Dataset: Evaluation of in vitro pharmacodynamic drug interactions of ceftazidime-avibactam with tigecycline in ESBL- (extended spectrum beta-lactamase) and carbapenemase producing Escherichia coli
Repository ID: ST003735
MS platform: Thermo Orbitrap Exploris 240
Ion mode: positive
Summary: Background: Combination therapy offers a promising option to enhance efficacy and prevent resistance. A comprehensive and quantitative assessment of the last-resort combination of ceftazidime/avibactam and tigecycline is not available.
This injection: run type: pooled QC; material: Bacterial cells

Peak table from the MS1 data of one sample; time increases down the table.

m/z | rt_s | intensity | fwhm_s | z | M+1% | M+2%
117.0738 | 522 | 2.5e6 | 26 | - | - | -
459.2557 | 522 | 1.1e6 | 9 | 1 | 23 | -
401.2868 | 523 | 4.9e6 | 11 | 1 | 19 | -
213.1232 | 523 | 6.2e5 | 34 | - | - | -
291.1425 | 524 | 6.5e6 | 15 | 1 | 14 | -
275.2075 | 524 | 2.4e6 | 32 | - | - | -
460.3126 | 524 | 1.1e6 | 15 | 1 | 19 | -
445.2290 | 524 | 8.5e5 | 16 | - | - | -
223.1552 | 524 | 6.8e5 | 9 | - | - | -
559.2955 | 524 | 6.1e5 | 6 | - | - | -
237.0902 | 525 | 5.6e6 | 9 | 1 | 8 | 5
270.1578 | 525 | 2.7e6 | 10 | 1 | 6 | 4
100.0756 | 525 | 7.4e5 | 34 | - | - | -
447.2445 | 525 | 7.1e5 | 6 | - | - | -
72.0806 | 526 | 7.0e6 | 11 | 1 | 5 | -
132.0765 | 526 | 2.0e6 | 3 | - | - | -
269.1701 | 526 | 1.5e6 | 14 | - | - | -
276.1372 | 526 | 1.2e6 | 12 | 1 | 16 | -
110.0704 | 526 | 7.1e5 | 13 | - | - | -
269.1729 | 526 | 6.7e5 | 11 | - | - | -
364.1613 | 527 | 2.1e6 | 10 | 1 | 18 | -
257.1495 | 527 | 7.8e5 | 34 | - | - | -
391.2376 | 527 | 7.3e5 | 9 | 1 | 29 | -
282.1421 | 527 | 6.6e5 | 14 | - | - | -
332.1813 | 528 | 2.3e6 | 6 | 1 | 21 | -
346.1969 | 528 | 9.1e5 | 8 | 1 | 22 | -
260.1603 | 529 | 3.4e6 | 6 | 1 | 14 | -
366.1631 | 529 | 2.8e6 | 5 | 1 | 17 | -
354.1632 | 529 | 1.2e6 | 6 | - | - | -
86.0599 | 529 | 9.8e5 | 8 | - | - | -
268.1267 | 529 | 9.4e5 | 6 | - | - | -
246.1445 | 529 | 8.3e5 | 19 | 1 | 20 | -
72.0806 | 530 | 4.8e6 | 4 | - | - | -
269.1106 | 530 | 1.8e6 | 13 | 1 | 9 | -
415.1620 | 530 | 1.5e6 | 10 | - | - | -
201.1232 | 530 | 1.4e6 | 25 | - | - | -
431.2496 | 530 | 1.1e6 | 8 | 1 | 17 | -
216.1341 | 530 | 1.1e6 | 8 | - | - | -
145.0970 | 530 | 9.1e5 | 6 | - | - | -
424.2075 | 530 | 7.9e5 | 6 | - | - | -
74.0599 | 531 | 8.3e5 | 30 | - | - | -
197.0895 | 532 | 1.5e6 | 7 | - | - | -
285.1667 | 532 | 1.4e6 | 7 | 1 | 14 | -
233.1494 | 532 | 1.0e6 | 32 | - | - | -
414.1980 | 533 | 4.0e6 | 6 | 1 | 14 | -
393.1801 | 533 | 3.3e6 | 9 | 1 | 15 | -
370.2082 | 533 | 1.3e6 | 9 | - | - | -
289.1867 | 533 | 1.1e6 | 11 | 1 | 15 | -
291.0973 | 533 | 1.1e6 | 7 | - | - | -
317.1816 | 533 | 9.6e5 | 9 | - | - | -
263.1387 | 533 | 9.2e5 | 110 | - | - | -
558.2874 | 533 | 8.2e5 | 6 | - | - | -
245.1376 | 533 | 8.0e5 | 6 | - | - | -
253.1181 | 534 | 5.6e6 | 6 | - | - | -
227.1001 | 534 | 3.6e6 | 5 | 1 | 10 | -
159.1126 | 534 | 1.9e6 | 5 | - | - | -
339.1660 | 534 | 1.6e6 | 15 | - | - | -
281.1129 | 534 | 1.2e6 | 11 | - | - | -
410.1920 | 534 | 1.1e6 | 5 | 1 | 26 | -
272.1602 | 534 | 9.2e5 | 9 | - | - | -
541.3449 | 534 | 7.2e5 | 10 | 1 | 28 | -
261.1531 | 535 | 9.2e5 | 12 | - | - | -
426.2455 | 535 | 7.8e5 | 11 | - | - | -
521.2811 | 536 | 3.4e6 | 6 | 1 | 28 | -
511.2367 | 536 | 1.6e6 | 12 | - | - | -
261.1345 | 536 | 1.2e6 | 6 | - | - | -
122.0623 | 536 | 1.6e6 | 3 | - | - | -
94.0619 | 536 | 8.8e5 | 9 | - | - | -
592.3180 | 536 | 7.1e5 | 5 | - | - | -
559.3806 | 537 | 3.6e6 | 7 | 1 | 34 | -
354.1632 | 537 | 1.1e6 | 7 | - | - | -
251.1407 | 538 | 4.0e6 | 14 | - | - | -
488.2862 | 538 | 3.0e6 | 14 | 1 | 35 | -
176.0916 | 538 | 1.7e6 | 7 | - | - | -
373.2805 | 538 | 1.4e6 | 20 | - | - | -
250.1443 | 538 | 1.3e6 | 12 | - | - | -
359.2789 | 538 | 7.4e5 | 8 | - | - | -
341.1220 | 538 | 7.2e5 | 12 | - | - | -
381.2469 | 539 | 7.4e6 | 9 | 1 | 21 | -
122.0750 | 539 | 4.7e6 | 4 | - | - | -
122.0860 | 539 | 4.7e6 | 6 | - | - | -
443.2241 | 539 | 1.7e6 | 10 | 1 | 31 | -
261.0902 | 539 | 1.3e6 | 8 | - | - | -
348.1762 | 539 | 1.2e6 | 12 | - | - | -
370.1578 | 539 | 7.6e5 | 7 | - | - | -
144.0629 | 539 | 7.0e5 | 14 | - | - | -
539.1585 | 539 | 6.8e5 | 4 | - | - | -
519.2291 | 540 | 1.8e6 | 5 | - | - | -
87.0439 | 540 | 1.5e6 | 11 | - | - | -
465.2063 | 540 | 8.8e5 | 11 | - | - | -
74.0599 | 541 | 7.1e6 | 6 | - | - | -
424.2073 | 541 | 1.7e6 | 6 | - | - | -
228.4161 | 541 | 1.3e6 | 14 | - | - | -
86.0599 | 541 | 1.1e6 | 21 | - | - | -
393.2493 | 541 | 1.1e6 | 23 | - | - | -
539.2816 | 541 | 8.7e5 | 10 | - | - | -
521.2810 | 542 | 4.8e6 | 5 | 1 | 21 | -
489.2549 | 542 | 4.4e6 | 12 | 1 | 25 | -
284.1294 | 542 | 1.7e6 | 5 | - | - | -
334.1394 | 542 | 1.5e6 | 10 | - | - | -
543.2632 | 542 | 1.2e6 | 5 | - | - | -
360.2619 | 542 | 1.1e6 | 13 | - | - | -
299.0999 | 542 | 8.6e5 | 6 | - | - | -
622.3282 | 542 | 8.0e5 | 11 | - | - | -
717.5220 | 542 | 6.8e5 | 7 | - | - | -
641.3834 | 542 | 6.4e5 | 7 | - | - | -
228.4188 | 543 | 8.5e5 | 13 | - | - | -
442.2292 | 543 | 8.3e5 | 9 | - | - | -
122.0851 | 544 | 4.1e6 | 14 | - | - | -
337.1479 | 544 | 2.3e6 | 8 | 1 | 16 | -
575.3026 | 544 | 2.3e6 | 7 | - | - | -
122.0706 | 544 | 1.5e6 | 8 | - | - | -
122.0917 | 544 | 1.4e6 | 8 | - | - | -
386.1919 | 544 | 1.1e6 | 7 | - | - | -
254.1213 | 544 | 1.0e6 | 5 | - | - | -
164.0292 | 544 | 7.9e5 | 10 | - | - | -
122.0659 | 544 | 7.3e5 | 12 | - | - | -
249.1250 | 544 | 6.6e5 | 8 | - | - | -
305.1079 | 544 | 6.3e5 | 7 | - | - | -
362.1918 | 545 | 7.9e6 | 18 | 1 | 17 | -
384.1736 | 545 | 1.7e6 | 7 | - | - | -
505.2320 | 545 | 1.2e6 | 11 | - | - | -
421.2554 | 545 | 1.1e6 | 9 | - | - | -
83.0602 | 545 | 6.5e5 | 6 | - | - | -
410.2028 | 545 | 6.4e5 | 9 | - | - | -
70.0650 | 546 | 5.4e6 | 3 | - | - | -
244.1289 | 546 | 2.3e6 | 6 | - | - | -
308.1237 | 546 | 2.0e6 | 9 | 1 | 15 | -
473.2348 | 546 | 1.5e6 | 7 | - | - | -
336.1913 | 546 | 1.4e6 | 7 | - | - | -
531.2762 | 546 | 1.2e6 | 4 | - | - | -
596.3027 | 546 | 9.3e5 | 9 | - | - | -
193.1313 | 546 | 8.5e5 | 12 | - | - | -
556.2714 | 546 | 8.2e5 | 8 | - | - | -
184.0714 | 546 | 7.7e5 | 7 | - | - | -
248.1319 | 546 | 6.6e5 | 4 | - | - | -
124.0787 | 547 | 1.5e6 | 8 | - | - | -
218.1151 | 547 | 6.9e5 | 11 | - | - | -
84.0442 | 547 | 6.5e5 | 12 | - | - | -
332.3308 | 548 | 2.3e6 | 30 | 1 | 24 | -
414.1980 | 548 | 1.8e6 | 9 | - | - | -
122.0864 | 548 | 1.6e6 | 6 | - | - | -
304.2995 | 548 | 1.5e6 | 24 | - | - | -
495.2169 | 548 | 8.9e5 | 5 | - | - | -
260.1602 | 548 | 8.7e5 | 10 | - | - | -
122.0951 | 548 | 6.7e5 | 12 | - | - | -
70.0650 | 549 | 6.2e6 | 21 | - | - | -
118.0861 | 549 | 6.0e6 | 12 | - | - | -
301.1503 | 549 | 2.2e6 | 8 | - | - | -
148.0774 | 549 | 8.5e5 | 21 | - | - | -
424.2075 | 550 | 2.3e6 | 6 | 1 | 20 | -
217.1291 | 550 | 2.2e6 | 10 | - | - | -
176.1028 | 550 | 1.5e6 | 13 | - | - | -
283.1397 | 550 | 1.4e6 | 10 | 1 | 16 | -
359.1921 | 550 | 1.4e6 | 14 | - | - | -
159.0762 | 550 | 6.3e5 | 11 | - | - | -
134.0810 | 550 | 2.0e6 | 10 | - | - | -
86.0963 | 551 | 7.8e6 | 19 | 1 | 7 | -
521.2812 | 551 | 4.2e6 | 5 | 1 | 25 | -
306.1656 | 551 | 1.0e6 | 10 | - | - | -
543.2633 | 551 | 7.2e5 | 5 | - | - | -
201.1232 | 551 | 6.8e5 | 12 | - | - | -
118.0861 | 552 | 7.5e6 | 7 | - | - | -
368.2289 | 552 | 2.0e6 | 10 | 1 | 20 | -
120.0806 | 552 | 1.8e6 | 18 | - | - | -
262.1412 | 552 | 8.9e5 | 6 | 1 | 19 | -
148.0603 | 552 | 7.3e5 | 7 | - | - | -
622.3282 | 552 | 7.2e5 | 5 | - | - | -
287.1033 | 553 | 1.3e6 | 15 | - | - | -
357.1765 | 554 | 4.3e6 | 8 | 1 | 17 | -
475.2394 | 554 | 3.6e6 | 11 | 1 | 23 | -
322.1428 | 554 | 2.8e6 | 10 | 1 | 13 | -
345.1766 | 554 | 2.4e6 | 14 | 1 | 17 | -
237.0902 | 554 | 9.1e5 | 7 | - | - | -
428.2136 | 554 | 6.3e5 | 12 | - | - | -
589.3659 | 555 | 2.6e6 | 9 | 1 | 29 | -
334.1394 | 555 | 2.1e6 | 7 | 1 | 18 | -
219.1338 | 555 | 1.6e6 | 111 | - | - | -
284.1320 | 555 | 7.8e5 | 7 | - | - | -
318.1656 | 556 | 2.2e6 | 14 | 1 | 16 | -
349.1504 | 556 | 9.8e5 | 8 | - | - | -
271.1511 | 556 | 9.6e5 | 7 | - | - | -
455.2243 | 556 | 8.0e5 | 8 | 1 | 29 | -
502.3341 | 557 | 4.5e6 | 10 | 1 | 26 | 5
239.1024 | 557 | 2.4e6 | 7 | 1 | 15 | -
345.1878 | 557 | 9.9e5 | 8 | - | - | -
146.0810 | 557 | 9.5e5 | 22 | - | - | -
215.1389 | 558 | 4.0e6 | 232 | - | - | -
403.1754 | 558 | 2.9e6 | 7 | 1 | 17 | -
487.2505 | 558 | 1.0e6 | 11 | 1 | 26 | -
398.2394 | 558 | 8.6e5 | 18 | 1 | 22 | -
118.0861 | 559 | 7.3e6 | 15 | - | - | -
463.1854 | 559 | 6.2e5 | 11 | - | - | -
72.0806 | 560 | 4.8e6 | 22 | - | - | -
386.1918 | 560 | 1.6e6 | 8 | 1 | 15 | 33
332.1812 | 561 | 2.1e6 | 7 | 1 | 14 | -
383.2033 | 561 | 1.2e6 | 9 | 1 | 19 | -
724.3724 | 561 | 9.9e5 | 9 | - | - | -
247.1286 | 563 | 7.3e6 | 6 | 1 | 13 | -
182.0922 | 563 | 5.8e6 | 12 | - | - | -
388.1509 | 563 | 2.7e6 | 12 | 1 | 16 | -
199.1075 | 563 | 1.7e6 | 11 | 1 | 11 | -
444.3175 | 563 | 1.7e6 | 9 | 1 | 26 | -
581.2954 | 563 | 7.3e5 | 8 | 1 | 57 | -
249.0980 | 564 | 1.3e6 | 10 | - | - | -
482.2350 | 564 | 7.7e5 | 7 | 1 | 19 | -
685.3505 | 564 | 6.4e5 | 9 | 1 | 38 | -
289.0904 | 565 | 1.2e6 | 9 | - | - | -
232.1735 | 565 | 7.8e5 | 98 | - | - | -
386.2031 | 566 | 1.5e6 | 12 | 1 | 21 | -
149.0265 | 566 | 1.2e6 | 7 | - | - | -
287.1479 | 566 | 1.1e6 | 7 | - | - | -
188.0350 | 566 | 8.5e5 | 10 | - | - | -
75.0262 | 566 | 6.9e5 | 14 | - | - | -
74.0235 | 566 | 6.8e5 | 8 | - | - | -
408.1851 | 566 | 6.4e5 | 7 | - | - | -
393.2493 | 567 | 3.8e6 | 8 | 1 | 22 | -
265.1292 | 567 | 2.1e6 | 11 | 1 | 14 | -
303.1448 | 567 | 9.2e5 | 13 | - | - | -
487.2030 | 567 | 9.1e5 | 5 | - | - | -
198.1236 | 567 | 7.4e5 | 12 | - | - | -
70.0650 | 568 | 7.7e6 | 26 | - | - | -
467.2609 | 568 | 1.3e6 | 8 | 1 | 25 | -
456.3177 | 568 | 9.7e5 | 14 | 1 | 23 | -
122.0839 | 568 | 9.7e5 | 17 | - | - | -
325.1503 | 568 | 7.9e5 | 18 | - | - | -
476.2824 | 568 | 6.8e5 | 8 | 1 | 26 | -
104.0527 | 568 | 6.3e5 | 29 | - | - | -
811.3927 | 568 | 6.2e5 | 9 | 1 | 42 | -
475.2394 | 569 | 2.1e6 | 12 | - | - | -
120.0806 | 569 | 1.9e6 | 59 | - | - | -
304.1500 | 569 | 1.5e6 | 8 | 1 | 18 | -
279.1449 | 570 | 4.8e6 | 9 | 1 | 16 | -
345.1766 | 570 | 2.9e6 | 8 | 1 | 15 | -
431.2133 | 570 | 1.7e6 | 17 | 1 | 25 | -
487.2394 | 570 | 9.3e5 | 12 | 1 | 24 | -
440.2249 | 571 | 1.7e6 | 7 | 1 | 18 | 26
183.1126 | 571 | 1.0e6 | 7 | - | - | -
269.1105 | 571 | 8.0e5 | 5 | - | - | -
173.0948 | 571 | 7.5e5 | 6 | - | - | -
222.0759 | 571 | 7.1e5 | 7 | - | - | -
90.0548 | 572 | 7.5e6 | 4 | - | - | -
368.1926 | 572 | 8.9e5 | 8 | 1 | 18 | -
375.1694 | 572 | 6.4e5 | 7 | 1 | 26 | -
86.0963 | 573 | 6.6e6 | 15 | - | - | -
261.0902 | 573 | 5.2e6 | 7 | 1 | 12 | 4
506.2967 | 573 | 1.1e6 | 20 | - | - | -
257.1494 | 573 | 8.8e5 | 112 | - | - | -
495.2556 | 573 | 8.4e5 | 15 | - | - | -
642.3081 | 573 | 8.3e5 | 12 | - | - | -
72.0806 | 574 | 5.0e6 | 7 | - | - | -
449.2139 | 574 | 2.8e6 | 7 | 1 | 25 | -
301.0825 | 574 | 1.1e6 | 13 | - | - | -
315.1772 | 574 | 7.1e5 | 8 | - | - | -
365.1052 | 574 | 6.1e5 | 6 | 1 | 20 | -
123.0844 | 575 | 3.9e6 | 4 | - | - | -
373.2555 | 575 | 2.2e6 | 13 | 1 | 20 | -
102.0548 | 575 | 1.9e6 | 26 | - | - | -
217.1545 | 575 | 7.8e5 | 110 | - | - | -
244.1290 | 576 | 4.4e6 | 10 | 1 | 10 | -
465.2009 | 576 | 3.4e6 | 10 | 1 | 20 | -
558.2874 | 576 | 2.8e6 | 9 | 1 | 27 | 5
180.0865 | 576 | 2.4e6 | 7 | 1 | 6 | -
189.1232 | 576 | 2.2e6 | 72 | 1 | 12 | -
302.1820 | 576 | 1.6e6 | 10 | 1 | 17 | -
459.2445 | 576 | 7.8e5 | 10 | 1 | 22 | -
736.3611 | 577 | 2.6e6 | 16 | - | - | -
362.1919 | 577 | 1.4e6 | 10 | 1 | 19 | -
721.3138 | 577 | 6.8e5 | 11 | 1 | 36 | -
652.2928 | 577 | 6.8e5 | 7 | 1 | 28 | -
417.2340 | 577 | 6.2e5 | 8 | - | - | -
303.1296 | 577 | 8.6e5 | 9 | - | - | -
265.0850 | 578 | 1.3e6 | 7 | - | - | -
543.2766 | 578 | 8.8e5 | 12 | - | - | -
86.0963 | 579 | 6.5e6 | 4 | - | - | -
737.3647 | 579 | 1.0e6 | 17 | 1 | 25 | -
408.1795 | 579 | 6.6e5 | 8 | - | - | -
488.2345 | 580 | 1.5e6 | 6 | 1 | 19 | -
656.3237 | 580 | 9.2e5 | 9 | 1 | 31 | -
239.1025 | 581 | 2.8e6 | 6 | 1 | 10 | -
289.1503 | 581 | 8.5e5 | 9 | - | - | -
390.1867 | 581 | 7.7e5 | 10 | - | - | -
536.2375 | 581 | 6.8e5 | 6 | - | - | -
293.1129 | 581 | 6.1e5 | 16 | - | - | -
355.1972 | 582 | 2.3e6 | 11 | 1 | 17 | -
104.0705 | 583 | 5.9e6 | 9 | - | - | -
72.0806 | 583 | 5.2e6 | 13 | 1 | 6 | -
575.3025 | 583 | 9.8e5 | 5 | 1 | 17 | -
416.2136 | 583 | 9.8e5 | 10 | 1 | 24 | -
416.2862 | 583 | 6.4e5 | 9 | - | - | -
86.0963 | 584 | 6.6e6 | 21 | - | - | -
511.2505 | 584 | 3.8e6 | 33 | 1 | 23 | -
318.1656 | 584 | 3.7e6 | 15 | 1 | 13 | -
244.1653 | 584 | 2.3e6 | 12 | 1 | 12 | -
554.3025 | 584 | 1.6e6 | 8 | - | - | -
241.1182 | 584 | 1.3e6 | 7 | 1 | 20 | -
501.3137 | 584 | 9.0e5 | 9 | - | - | -
227.1389 | 584 | 7.1e5 | 26 | - | - | -
340.1870 | 585 | 2.0e6 | 9 | 1 | 17 | -
259.1419 | 585 | 1.2e6 | 7 | - | - | -
384.1762 | 585 | 7.3e5 | 7 | - | - | -
90.0548 | 586 | 6.0e6 | 10 | - | - | -
203.1137 | 586 | 1.8e6 | 7 | - | - | -
267.1085 | 586 | 1.4e6 | 9 | 1 | 11 | 26
430.1929 | 586 | 7.1e5 | 12 | - | - | -
287.1711 | 587 | 4.6e6 | 11 | - | - | -
328.1977 | 587 | 2.1e6 | 7 | 1 | 21 | -
331.1722 | 587 | 1.9e6 | 6 | - | - | -
553.8007 | 587 | 1.8e6 | 24 | - | - | -
206.1022 | 587 | 1.4e6 | 7 | - | - | -
427.1820 | 587 | 1.2e6 | 9 | - | - | -
387.2857 | 587 | 8.9e5 | 9 | - | - | -
630.3083 | 587 | 6.5e5 | 6 | - | - | -
342.1657 | 587 | 6.3e5 | 32 | - | - | -
203.1025 | 588 | 2.7e6 | 9 | - | - | -
357.1878 | 588 | 2.7e6 | 7 | 1 | 16 | -
311.1347 | 588 | 8.3e5 | 8 | - | - | -
192.0865 | 588 | 7.4e5 | 20 | - | - | -
301.1504 | 588 | 6.9e5 | 9 | - | - | -
133.0316 | 589 | 1.2e6 | 110 | - | - | -
243.1451 | 589 | 8.7e5 | 6 | - | - | -
288.2028 | 589 | 3.3e6 | 9 | 1 | 13 | -
303.1660 | 589 | 2.1e6 | 9 | - | - | -
388.2686 | 589 | 1.8e6 | 6 | - | - | -
536.3186 | 589 | 1.6e6 | 9 | 1 | 27 | -
598.3186 | 589 | 1.2e6 | 8 | 1 | 28 | -
274.1396 | 589 | 1.1e6 | 11 | 1 | 15 | -
386.2529 | 589 | 1.1e6 | 6 | - | - | -
412.2188 | 589 | 7.0e5 | 8 | - | - | -
246.1447 | 590 | 3.0e6 | 10 | 1 | 11 | -
304.1501 | 590 | 1.4e6 | 8 | - | - | -
617.3607 | 590 | 9.2e5 | 8 | 1 | 43 | -
269.1504 | 590 | 9.1e5 | 15 | - | - | -
288.1745 | 590 | 6.5e5 | 11 | - | - | -
465.2009 | 591 | 3.0e6 | 9 | 1 | 21 | -
626.3132 | 591 | 1.7e6 | 11 | 1 | 25 | -
104.0705 | 592 | 4.8e6 | 13 | - | - | -
334.1606 | 592 | 2.7e6 | 9 | 1 | 16 | -
616.2927 | 592 | 1.9e6 | 7 | 1 | 34 | -
275.1235 | 592 | 9.6e5 | 10 | - | - | -
201.1232 | 592 | 7.1e5 | 8 | - | - | -
486.2556 | 592 | 6.4e5 | 9 | - | - | -
166.0861 | 593 | 7.4e6 | 5 | - | - | -
265.0851 | 593 | 4.5e6 | 7 | 1 | 9 | 6
298.1871 | 593 | 2.3e6 | 12 | 1 | 19 | -
261.1444 | 593 | 1.0e6 | 12 | - | - | -
473.1875 | 593 | 8.8e5 | 14 | 1 | 18 | -
459.2446 | 593 | 6.9e5 | 8 | 1 | 25 | -
129.0657 | 593 | 6.3e5 | 9 | - | - | -
376.1712 | 594 | 3.3e6 | 8 | 1 | 19 | -
287.1479 | 594 | 1.5e6 | 7 | - | - | -
274.1759 | 594 | 1.4e6 | 10 | 1 | 13 | -
370.1582 | 594 | 1.3e6 | 11 | 1 | 15 | -
410.1918 | 594 | 7.7e5 | 8 | 1 | 24 | -
327.1660 | 594 | 6.2e5 | 15 | - | - | -
287.1347 | 594 | 6.0e5 | 10 | - | - | -
170.0922 | 595 | 1.8e6 | 11 | - | - | -
483.2556 | 595 | 1.8e6 | 11 | 1 | 27 | -
186.6251 | 595 | 7.1e5 | 6 | - | - | -
118.0861 | 596 | 7.1e6 | 4 | - | - | -
468.2085 | 596 | 2.0e6 | 9 | 1 | 19 | -
437.2503 | 596 | 1.0e6 | 9 | 1 | 22 | -
594.2978 | 596 | 6.9e5 | 10 | 1 | 31 | -
390.1868 | 598 | 3.6e6 | 8 | 1 | 22 | -
408.1763 | 598 | 2.2e6 | 7 | 1 | 24 | -
291.1424 | 598 | 1.9e6 | 7 | 1 | 16 | -
274.1869 | 598 | 7.9e5 | 8 | - | - | -
488.3074 | 598 | 7.9e5 | 9 | 1 | 28 | -
233.1131 | 599 | 7.4e6 | 12 | - | - | -
423.2598 | 599 | 6.1e6 | 15 | 1 | 22 | -
186.1236 | 599 | 4.7e6 | 9 | 2 | 19 | -
161.0919 | 599 | 3.2e6 | 11 | - | - | -
258.1099 | 601 | 6.9e6 | 7 | 1 | 8 | -
284.1713 | 602 | 1.4e6 | 10 | 1 | 19 | 15
234.1164 | 602 | 7.4e5 | 14 | - | - | -
72.0806 | 602 | 5.7e6 | 9 | - | - | -
104.0705 | 602 | 4.0e6 | 6 | - | - | -
493.2499 | 603 | 6.5e6 | 6 | 1 | 21 | 4
446.2969 | 603 | 2.7e6 | 11 | 1 | 22 | -
148.0603 | 603 | 2.6e6 | 6 | - | - | -
269.1105 | 603 | 2.3e6 | 8 | 1 | 28 | -
248.1261 | 603 | 1.5e6 | 8 | - | - | -
580.2816 | 603 | 1.3e6 | 6 | 1 | 22 | 79
72.0794 | 603 | 1.2e6 | 7 | - | - | -
229.1181 | 603 | 9.3e5 | 9 | - | - | -
258.1560 | 603 | 8.5e5 | 9 | - | - | -
515.2322 | 603 | 7.1e5 | 5 | - | - | -
285.0843 | 603 | 6.6e5 | 9 | - | - | -
473.2238 | 603 | 6.2e5 | 9 | - | - | -
334.1605 | 604 | 3.9e6 | 7 | 1 | 18 | -
537.2185 | 604 | 1.5e6 | 5 | 1 | 27 | -
118.0861 | 605 | 6.3e6 | 6 | - | - | -
269.1131 | 605 | 4.4e6 | 7 | 1 | 14 | -
475.2395 | 605 | 2.4e6 | 18 | 1 | 25 | -
216.1341 | 605 | 6.4e5 | 12 | - | - | -
291.0973 | 606 | 6.7e6 | 8 | 1 | 14 | -
133.0606 | 606 | 4.1e6 | 5 | - | - | -
190.1185 | 606 | 2.7e6 | 8 | 1 | 8 | -
313.0792 | 606 | 8.6e5 | 8 | - | - | -
624.2976 | 606 | 6.5e5 | 15 | - | - | -
